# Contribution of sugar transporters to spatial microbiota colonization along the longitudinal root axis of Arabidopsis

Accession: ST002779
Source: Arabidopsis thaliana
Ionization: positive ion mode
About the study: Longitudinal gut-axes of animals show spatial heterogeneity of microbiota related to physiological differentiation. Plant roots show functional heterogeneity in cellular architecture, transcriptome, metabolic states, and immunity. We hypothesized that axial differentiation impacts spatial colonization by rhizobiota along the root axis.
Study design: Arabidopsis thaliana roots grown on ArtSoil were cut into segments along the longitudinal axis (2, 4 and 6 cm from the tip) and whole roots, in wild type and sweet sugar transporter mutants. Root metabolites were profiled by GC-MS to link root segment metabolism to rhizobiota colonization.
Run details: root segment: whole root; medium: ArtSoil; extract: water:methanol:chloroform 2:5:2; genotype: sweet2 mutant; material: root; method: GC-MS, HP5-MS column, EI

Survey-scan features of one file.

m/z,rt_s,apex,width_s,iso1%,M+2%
247.1,996,1.7e3,2,-,-
320.1,996,1.8e3,4,-,-
205.1,998,3.7e3,4,-,-
319.1,998,4.9e3,4,-,-
221.1,1001,3.4e3,2,-,-
83.0,1002,3.4e3,5,-,-
126.1,1002,7.8e3,3,-,-
155.1,1002,4.9e3,2,-,-
111.1,1002,3.6e3,3,-,-
231.1,1002,2.5e3,2,-,-
247.1,1002,2.0e3,2,20,-
201.1,1002,2.0e3,2,-,-
157.1,1002,1.1e4,2,13,15
97.1,1002,4.5e3,3,-,-
229.1,1002,3.8e3,2,-,-
143.0,1002,2.1e3,3,-,-
125.1,1002,1.8e3,3,-,-
139.1,1002,5.2e3,3,18,-
99.0,1004,2.1e3,4,-,-
141.0,1004,1.9e3,3,-,-
71.1,1004,6.8e3,3,-,-
85.1,1004,4.8e3,2,-,-
113.0,1004,2.3e3,6,-,-
218.1,1005,2.9e3,4,-,-
139.0,1011,3.4e3,2,-,-
231.1,1011,1.8e3,2,25,-
157.1,1012,8.9e3,2,17,25
145.0,1012,6.6e3,6,-,-
97.0,1012,6.5e3,4,-,-
82.1,1012,6.3e3,2,-,-
83.1,1012,5.8e3,2,-,-
109.1,1012,5.7e3,2,-,-
155.1,1012,4.5e3,2,-,-
229.1,1012,4.5e3,2,23,-
94.0,1012,4.2e3,2,-,-
111.0,1012,3.2e3,3,-,-
124.1,1012,2.6e3,2,-,-
409.1,1012,2.5e3,2,43,20
137.1,1012,2.5e3,2,-,-
179.1,1012,1.8e3,2,-,-
81.1,1012,1.2e4,2,-,-
67.1,1012,1.1e4,2,-,-
262.2,1012,1.0e4,2,22,-
96.1,1012,7.5e3,2,-,-
150.1,1012,6.0e3,2,-,-
135.1,1012,5.8e3,2,-,-
110.1,1012,5.3e3,2,-,-
121.0,1012,5.3e3,1,-,-
178.1,1012,4.8e3,2,-,-
68.1,1012,4.4e3,2,-,-
94.1,1012,4.3e3,2,-,-
136.0,1012,4.2e3,1,-,-
220.1,1012,4.1e3,1,-,-
123.1,1012,3.4e3,2,-,-
164.1,1012,3.3e3,1,-,-
122.1,1012,3.1e3,2,-,-
187.1,1012,2.4e3,1,-,-
201.1,1012,2.3e3,2,-,-
151.0,1012,2.2e3,6,-,-
138.1,1012,2.1e3,2,-,-
146.0,1012,2.2e3,2,-,-
117.0,1013,1.4e4,6,-,-
132.0,1013,3.6e3,8,-,-
98.0,1013,3.2e3,5,-,-
199.1,1013,2.5e3,6,-,-
185.0,1013,2.4e3,5,-,-
264.1,1013,2.2e3,2,-,-
257.0,1013,1.9e3,2,-,-
339.3,1014,1.2e4,2,-,-
84.0,1014,3.2e3,7,-,-
180.1,1014,2.0e3,2,-,-
152.0,1014,2.2e3,4,-,-
160.1,1014,4.0e3,2,-,-
262.2,1014,3.9e3,2,-,-
402.3,1015,2.0e3,2,44,20
107.0,1015,6.3e3,2,-,-
337.2,1015,5.8e3,2,32,-
136.1,1015,3.5e3,2,-,-
163.1,1015,3.4e3,2,-,-
130.0,1015,3.4e3,4,-,-
173.1,1015,3.0e3,2,-,-
243.1,1015,2.5e3,4,-,-
106.0,1015,2.2e3,3,-,-
118.0,1015,1.8e3,6,-,-
177.1,1015,1.8e3,2,-,-
129.0,1015,1.2e4,6,-,-
95.1,1015,1.2e4,2,-,-
93.1,1015,8.7e3,2,-,-
108.1,1015,8.3e3,2,-,-
135.1,1015,6.8e3,2,-,-
80.1,1015,6.5e3,2,-,-
91.0,1015,6.4e3,2,-,-
335.2,1015,6.2e3,2,27,-
121.1,1015,5.8e3,2,-,-
94.1,1015,5.5e3,2,-,-
122.1,1015,3.8e3,2,-,-
119.0,1015,3.2e3,5,-,-
143.0,1015,2.4e3,6,-,-
105.0,1015,4.1e3,3,-,-
116.0,1015,2.3e3,6,-,-
299.0,1015,2.3e3,3,-,-
101.0,1016,2.6e3,3,-,-
357.1,1016,2.6e3,2,39,-
340.2,1016,3.4e3,2,-,-
222.2,1016,2.3e3,2,-,-
218.1,1017,3.4e3,5,-,-
202.0,1017,2.8e3,2,-,-
262.1,1018,5.4e3,2,-,-
337.2,1018,4.3e3,2,23,-
395.1,1018,2.2e3,2,37,23
217.1,1018,1.3e4,2,-,-
364.2,1018,4.9e3,2,-,-
394.1,1018,4.4e3,2,-,-
393.1,1018,3.5e3,2,-,-
221.1,1018,2.9e3,3,-,-
89.0,1018,2.0e3,8,-,-
277.1,1018,1.9e3,2,-,-
103.0,1018,6.5e3,3,-,-
305.1,1018,3.5e3,2,-,-
189.0,1018,3.4e3,3,-,-
365.1,1018,2.6e3,2,-,-
172.0,1018,2.1e3,3,-,-
306.1,1018,1.9e3,2,-,-
263.1,1018,1.8e3,2,-,-
219.1,1018,1.9e3,4,-,-
357.2,1019,1.2e4,2,36,12
372.1,1019,1.8e3,2,-,-
85.1,1023,1.4e4,2,-,-
99.1,1023,1.1e4,2,-,-
154.1,1023,6.6e3,2,-,-
87.0,1023,4.4e3,2,-,-
189.0,1023,3.4e3,2,-,-
216.1,1023,3.2e3,2,-,-
153.0,1023,3.1e3,5,-,-
271.2,1023,1.5e4,2,24,14
84.1,1023,1.5e4,2,-,-
72.1,1023,1.4e4,2,-,-
109.1,1023,1.4e4,2,-,-
89.0,1023,1.2e4,2,-,-
241.1,1023,1.2e4,2,-,-
215.1,1023,1.2e4,2,-,-
105.0,1023,1.2e4,2,-,-
61.0,1023,1.1e4,2,9,8
327.2,1023,1.1e4,2,31,-
188.1,1023,1.1e4,2,-,-
70.1,1023,1.0e4,2,-,-
112.1,1023,9.9e3,2,-,-
229.1,1023,8.1e3,2,-,-
173.0,1023,8.1e3,2,-,-
199.1,1023,7.6e3,2,-,-
121.1,1023,7.4e3,2,-,-
311.2,1023,7.2e3,2,-,-
93.0,1023,6.8e3,2,-,-
213.1,1023,6.7e3,2,26,-
283.2,1023,6.7e3,2,23,-
157.0,1023,6.6e3,2,-,-
115.0,1023,6.5e3,2,-,-
96.1,1023,6.4e3,2,-,-
101.0,1023,5.9e3,2,-,-
125.1,1023,5.8e3,2,-,-
223.2,1023,5.6e3,2,-,-
82.1,1023,5.6e3,2,-,-
355.3,1023,5.6e3,2,-,-
107.0,1023,5.6e3,2,-,-
123.1,1023,5.3e3,2,-,-
68.1,1023,5.3e3,2,-,-
126.0,1023,5.2e3,3,-,-
269.1,1023,5.0e3,2,-,-
113.0,1023,4.3e3,5,-,-
86.0,1023,4.2e3,2,-,-
210.2,1023,3.9e3,2,-,-
168.1,1023,3.6e3,2,-,-
139.1,1023,3.3e3,2,-,-
312.2,1023,3.0e3,2,-,-
167.0,1023,2.8e3,2,-,-
200.1,1023,2.3e3,2,-,-
224.2,1023,2.3e3,1,-,-
90.0,1023,2.2e3,2,-,-
163.0,1023,2.1e3,2,-,-
266.1,1023,1.9e3,2,-,-
124.0,1023,1.9e3,2,-,-
135.1,1023,8.7e3,2,18,27
174.1,1023,6.3e3,2,-,-
285.2,1023,5.9e3,2,30,-
91.0,1023,4.6e3,2,-,-
339.2,1023,4.2e3,2,-,-
110.1,1023,3.3e3,2,-,-
140.1,1023,2.7e3,2,-,-
237.1,1023,2.4e3,2,-,-
88.0,1023,2.2e3,2,-,-
196.0,1024,1.9e3,2,-,-
292.0,1025,2.2e3,3,-,-
291.1,1025,4.8e3,2,-,-
209.0,1025,3.1e3,6,-,-
394.1,1025,6.0e3,2,-,-
308.0,1025,4.5e3,2,33,13
306.1,1025,3.9e3,2,-,-
205.0,1025,3.8e3,3,-,-
280.0,1025,2.6e3,2,-,-
226.0,1025,2.2e3,3,-,-
333.1,1025,2.1e3,3,-,-
151.0,1025,2.0e3,3,-,-
254.0,1025,1.7e3,4,-,-
422.1,1026,1.5e4,2,41,21
255.1,1026,1.4e4,2,27,-
398.1,1026,1.3e4,2,33,20
369.1,1026,1.3e4,2,-,-
344.1,1026,1.2e4,2,-,-
270.1,1026,1.0e4,2,-,-
204.1,1026,1.0e4,3,-,-
318.1,1026,9.8e3,2,-,-
230.1,1026,8.8e3,3,-,-
239.0,1026,8.7e3,2,-,-
345.1,1026,8.4e3,2,-,-
305.1,1026,8.3e3,2,-,-
225.0,1026,5.7e3,2,-,-
373.1,1026,5.4e3,2,33,26
181.0,1026,5.3e3,2,-,-
169.0,1026,5.1e3,2,-,-
192.0,1026,5.1e3,2,-,-
433.2,1026,5.0e3,2,-,-
497.2,1026,4.5e3,2,38,-
432.2,1026,4.0e3,2,-,-
142.0,1026,3.8e3,3,-,-
389.1,1026,3.7e3,2,38,-
319.1,1026,3.7e3,2,-,-
193.0,1026,3.5e3,2,-,-
221.0,1026,3.3e3,3,-,-
371.1,1026,2.9e3,2,-,-
395.1,1026,2.9e3,2,-,-
190.0,1026,2.8e3,3,-,-
434.2,1026,2.7e3,2,45,19
332.1,1026,2.6e3,2,-,-
381.1,1026,2.2e3,2,37,-
219.0,1026,2.1e3,6,-,-
268.1,1026,1.9e3,2,-,-
267.0,1026,1.8e3,5,-,-
329.1,1026,1.7e3,4,-,-
217.1,1026,1.3e4,3,-,-
587.3,1026,1.1e4,2,55,-
370.1,1026,6.9e3,2,-,-
407.1,1026,6.8e3,2,30,26
387.1,1026,6.3e3,2,32,-
589.3,1026,4.0e3,2,31,9
383.1,1026,3.5e3,2,38,25
367.1,1026,3.0e3,2,-,-
331.1,1026,2.9e3,4,-,-
231.0,1026,2.7e3,4,-,-
197.0,1026,2.4e3,4,-,-
469.1,1026,2.0e3,2,-,-
240.0,1026,2.1e3,3,-,-
253.0,1027,3.4e3,3,-,-
100.0,1027,1.0e4,2,-,-
115.0,1027,7.3e3,2,-,-
155.0,1027,6.1e3,3,-,-
218.1,1027,6.1e3,4,-,-
297.1,1027,5.4e3,1,-,-
154.0,1027,5.1e3,1,-,-
216.1,1027,5.0e3,2,-,-
259.1,1027,4.7e3,2,-,-
488.2,1027,4.0e3,1,44,27
426.2,1027,3.6e3,2,41,-
139.0,1027,3.2e3,2,-,-
158.0,1027,2.5e3,2,-,-
252.0,1027,2.3e3,3,-,-
232.1,1027,2.3e3,3,-,-
172.0,1027,2.3e3,1,-,-
347.1,1027,2.3e3,3,-,-
170.0,1027,2.1e3,3,-,-
140.0,1027,2.0e3,3,-,-
174.0,1027,1.7e3,2,-,-
324.1,1027,6.0e3,1,-,-
210.0,1027,5.8e3,2,-,-
516.3,1027,5.4e3,2,49,27
274.1,1027,5.3e3,1,28,24
188.0,1027,3.5e3,2,-,-
346.1,1027,3.3e3,3,-,-
114.0,1027,3.0e3,2,-,-
141.0,1027,3.0e3,4,-,-
195.0,1027,3.0e3,3,-,-
182.0,1027,2.6e3,3,-,-
102.0,1027,2.5e3,2,-,-
531.3,1027,2.4e3,2,-,-
179.0,1027,2.2e3,3,-,-
260.1,1027,2.0e3,1,-,-
172.1,1032,8.3e3,2,-,-
230.1,1032,4.2e3,2,-,-
173.0,1032,3.5e3,2,-,-
221.1,1032,3.1e3,2,26,-
89.0,1032,2.2e3,3,-,-
245.0,1032,2.1e3,2,-,-
334.1,1032,1.6e4,2,-,-
335.1,1032,7.8e3,2,29,-
394.2,1032,6.1e3,2,-,-
305.1,1032,4.3e3,2,-,-
393.1,1032,3.9e3,2,-,-
364.2,1032,3.8e3,2,-,-
235.0,1032,3.5e3,2,22,15
365.2,1032,3.2e3,2,-,-
395.2,1032,3.1e3,2,-,-
277.1,1032,2.6e3,2,-,-
231.0,1032,2.4e3,2,-,-
306.0,1032,2.1e3,2,-,-
263.1,1032,1.7e3,3,-,-
189.0,1032,4.4e3,2,-,-
262.1,1032,1.9e3,2,-,-
177.0,1032,1.8e3,3,-,-
233.0,1032,2.1e3,2,28,-
81.0,1033,3.2e3,2,-,-
331.1,1033,2.3e3,2,-,-
253.0,1036,4.7e3,3,-,-
145.0,1037,2.0e3,3,-,-
208.0,1037,4.7e3,3,-,-
296.1,1037,3.5e3,2,-,-
209.0,1037,3.0e3,3,24,-
265.0,1037,2.9e3,2,-,-
297.0,1037,2.7e3,2,28,-
399.0,1037,2.2e3,2,40,-
279.0,1037,1.9e3,2,-,-
341.0,1037,1.2e4,2,37,28
295.1,1037,1.0e4,2,-,-
267.0,1037,6.6e3,2,23,19
401.0,1037,6.4e3,2,35,29
415.0,1037,5.3e3,2,41,-
325.0,1037,3.9e3,2,37,-
205.0,1037,3.3e3,2,-,-
489.1,1037,2.1e3,2,50,-
459.0,1037,1.9e3,1,45,-
460.9,1037,1.7e3,2,42,-
326.9,1038,4.5e3,2,31,27
503.1,1038,4.2e3,2,40,-
369.1,1038,3.4e3,2,-,-
417.0,1038,2.0e3,2,37,19
192.9,1038,1.8e3,3,-,-
339.0,1038,1.7e3,2,-,-
535.0,1038,2.0e3,2,-,-
144.0,1038,2.0e3,2,-,-
174.0,1039,1.7e3,2,-,-
284.2,1039,6.4e3,2,22,4
70.0,1040,3.5e3,2,-,-
152.1,1040,2.4e3,2,-,-
169.0,1042,2.2e3,1,-,-
243.1,1042,1.9e3,2,-,-
217.1,1042,6.6e3,2,-,-
362.1,1042,2.7e3,2,39,11
361.1,1043,5.8e3,2,-,-
331.1,1043,2.8e3,2,-,-
368.1,1043,2.0e3,2,-,-
117.0,1043,8.8e3,2,16,-
161.1,1043,2.9e3,2,-,-
101.0,1043,2.2e3,2,-,-
116.0,1044,4.8e3,2,-,-
85.1,1045,4.1e3,2,-,-
99.0,1046,1.7e3,3,-,-
334.1,1053,1.8e3,2,-,-
393.2,1053,3.2e3,2,-,-
98.0,1054,4.2e3,2,-,-
205.1,1057,3.4e3,3,-,-
319.1,1057,3.2e3,3,-,-
342.1,1057,2.6e3,3,-,-
134.0,1057,1.7e3,6,-,-
156.0,1057,1.9e3,3,-,-
290.1,1058,8.4e3,3,29,-
221.0,1061,3.1e3,3,-,-
355.2,1067,2.4e3,2,30,-
204.1,1068,7.1e3,2,-,-
218.1,1069,3.6e3,3,-,-
459.2,1069,2.0e3,2,42,-
217.1,1070,1.2e4,3,-,-
89.0,1070,2.1e3,3,-,-
219.0,1070,1.9e3,3,-,-
157.0,1070,2.6e3,2,-,-
314.1,1070,2.3e3,2,-,-
210.9,1070,1.9e3,2,-,-
299.1,1070,1.6e4,3,27,16
129.0,1070,5.0e3,3,-,-
160.0,1070,3.3e3,2,-,-
161.0,1070,1.8e3,2,-,-
471.2,1070,1.8e3,2,46,-
387.1,1070,1.2e4,2,35,26
247.1,1070,5.1e3,2,23,-
357.1,1070,4.3e3,2,37,27
331.1,1070,2.1e3,2,-,-
193.0,1075,2.7e3,2,-,-
89.0,1075,2.7e3,2,-,-
205.0,1075,2.4e3,3,-,-
135.0,1075,2.1e3,3,-,-
143.0,1075,1.9e3,3,-,-
119.0,1075,1.7e3,4,-,-
192.0,1075,1.7e3,2,-,-
217.1,1075,1.6e4,2,-,-
315.1,1075,1.5e4,2,26,16
357.1,1075,1.2e4,2,32,17
129.0,1075,1.1e4,2,-,-
160.1,1075,1.1e4,2,-,-
157.0,1075,6.7e3,2,-,-
103.0,1075,5.7e3,2,-,-
204.1,1075,5.5e3,2,-,-
161.1,1075,5.5e3,2,-,-
471.2,1075,5.3e3,2,45,27
